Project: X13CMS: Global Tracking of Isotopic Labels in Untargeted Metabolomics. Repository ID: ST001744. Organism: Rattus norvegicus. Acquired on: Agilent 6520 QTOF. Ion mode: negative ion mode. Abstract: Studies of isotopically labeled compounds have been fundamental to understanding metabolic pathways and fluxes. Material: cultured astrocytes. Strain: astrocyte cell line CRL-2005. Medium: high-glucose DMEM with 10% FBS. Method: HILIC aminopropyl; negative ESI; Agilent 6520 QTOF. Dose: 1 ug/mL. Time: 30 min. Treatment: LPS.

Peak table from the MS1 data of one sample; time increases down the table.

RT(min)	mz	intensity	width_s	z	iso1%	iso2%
13.70	430.170	2.5e3	34	-	-	-
13.73	881.336	1.0e4	36	-	-	-
13.73	343.089	4.9e3	21	-	-	-
13.73	821.381	3.5e3	33	-	-	-
13.73	1143.473	3.1e3	33	1	47	-
13.73	1272.542	2.5e3	31	1	61	-
13.74	1214.585	2.4e3	28	1	62	57
13.74	1070.362	2.3e3	35	-	-	-
13.76	267.103	2.3e3	36	-	-	-
13.77	428.174	5.7e3	35	-	-	-
13.77	1141.474	3.8e3	32	1	58	-
13.77	882.338	3.6e3	34	1	70	25
13.77	341.091	2.6e3	10	-	-	-
13.79	618.205	3.2e3	36	-	-	-
13.79	1084.516	2.5e3	34	1	103	44
13.80	298.109	5.0e3	46	-	-	-
13.80	807.230	2.4e3	39	-	-	-
13.82	218.033	9.1e3	80	-	-	-
13.84	619.201	8.8e3	40	-	-	-
13.84	748.269	3.0e3	37	1	32	-
13.85	219.037	2.7e3	32	-	-	-
13.87	486.133	9.3e3	42	-	-	-
13.87	808.225	6.2e3	39	1	32	43
13.87	112.050	4.5e3	131	-	-	-
13.87	356.069	2.6e3	46	-	-	-
13.88	382.137	2.4e3	9	-	-	-
13.90	371.055	2.9e3	117	-	-	-
13.91	124.991	4.1e3	103	-	-	-
13.93	806.227	6.1e3	39	-	-	-
13.93	341.099	2.3e3	19	-	-	-
13.96	488.135	6.2e3	43	-	-	-
13.96	675.159	3.0e3	43	1	34	100
13.96	160.040	2.5e3	37	-	-	-
13.99	620.202	2.2e3	38	-	-	-
14.01	599.313	4.0e3	36	-	-	-
14.02	102.055	7.7e3	113	-	-	-
14.04	359.060	3.0e3	19	-	-	-
14.05	544.090	5.6e3	46	-	-	-
14.07	420.109	6.9e3	65	-	-	-
14.07	735.114	2.6e3	41	1	33	55
14.09	223.996	5.8e3	47	-	-	-
14.09	152.038	2.9e3	10	-	-	-
14.10	241.085	4.2e3	10	-	-	-
14.10	208.069	2.6e3	54	-	-	-
14.10	245.978	2.5e3	74	-	-	-
14.12	597.299	1.1e4	33	1	34	-
14.12	415.019	5.0e3	48	-	-	-
14.13	546.088	5.7e3	48	-	-	-
14.13	413.022	5.4e3	41	-	-	-
14.15	225.993	4.0e3	51	-	-	-
14.16	196.056	2.8e3	57	-	-	-
14.16	117.064	2.3e3	18	-	-	-
14.20	448.302	4.5e3	44	-	-	-
14.23	309.112	2.5e3	8	-	-	-
14.26	341.093	2.3e3	17	-	-	-
14.27	419.113	2.6e3	27	-	-	-
14.34	283.951	4.5e3	47	-	-	-
14.34	281.954	4.4e3	44	-	-	-
14.34	261.120	2.2e3	7	-	-	-
14.35	152.017	4.6e3	10	-	-	-
14.38	103.040	4.1e3	118	-	-	-
14.43	571.282	2.9e3	25	1	35	-
14.43	210.043	2.8e3	64	-	-	-
14.45	267.074	4.4e3	29	-	-	-
14.45	154.020	2.4e3	10	-	-	-
14.45	108.901	2.2e3	63	-	-	-
14.46	569.268	2.4e3	31	1	35	-
14.49	210.040	2.4e3	10	-	-	-
14.49	283.092	2.3e3	32	-	-	-
14.55	160.007	6.5e3	58	-	-	-
14.59	834.520	1.1e4	19	1	55	-
14.59	832.505	2.8e3	20	-	-	-
14.60	98.966	7.7e3	93	-	-	-
14.62	836.534	9.2e3	19	1	49	-
14.62	96.922	4.5e3	54	-	-	-
14.62	838.549	3.9e3	19	1	46	-
14.62	341.048	2.7e3	29	-	-	-
14.63	115.058	9.9e3	95	-	-	-
14.63	150.885	6.4e3	50	-	-	-
14.63	52.981	3.7e3	89	-	-	-
14.63	210.841	2.6e3	40	-	-	-
14.65	810.520	8.8e3	19	1	46	-
14.66	152.882	6.2e3	53	-	-	-
14.66	812.534	5.2e3	18	1	44	28
14.66	331.102	2.5e3	36	-	-	-
14.70	808.504	4.6e3	19	1	60	-
14.73	788.534	7.1e3	18	1	42	-
14.74	784.505	3.7e3	17	1	52	-
14.74	154.879	2.4e3	52	-	-	-
14.77	125.011	3.1e3	8	-	-	-
14.77	220.054	2.4e3	53	-	-	-
14.77	387.035	2.3e3	39	-	-	-
14.79	346.088	2.6e3	38	-	-	-
14.81	344.090	5.2e3	41	-	-	-
14.82	758.490	8.8e3	16	1	43	-
14.85	288.066	4.9e3	70	-	-	-
14.85	132.953	4.0e3	61	-	-	-
14.85	154.020	3.8e3	44	-	-	-
14.87	157.003	2.4e3	8	-	-	-
14.87	207.009	2.3e3	38	-	-	-
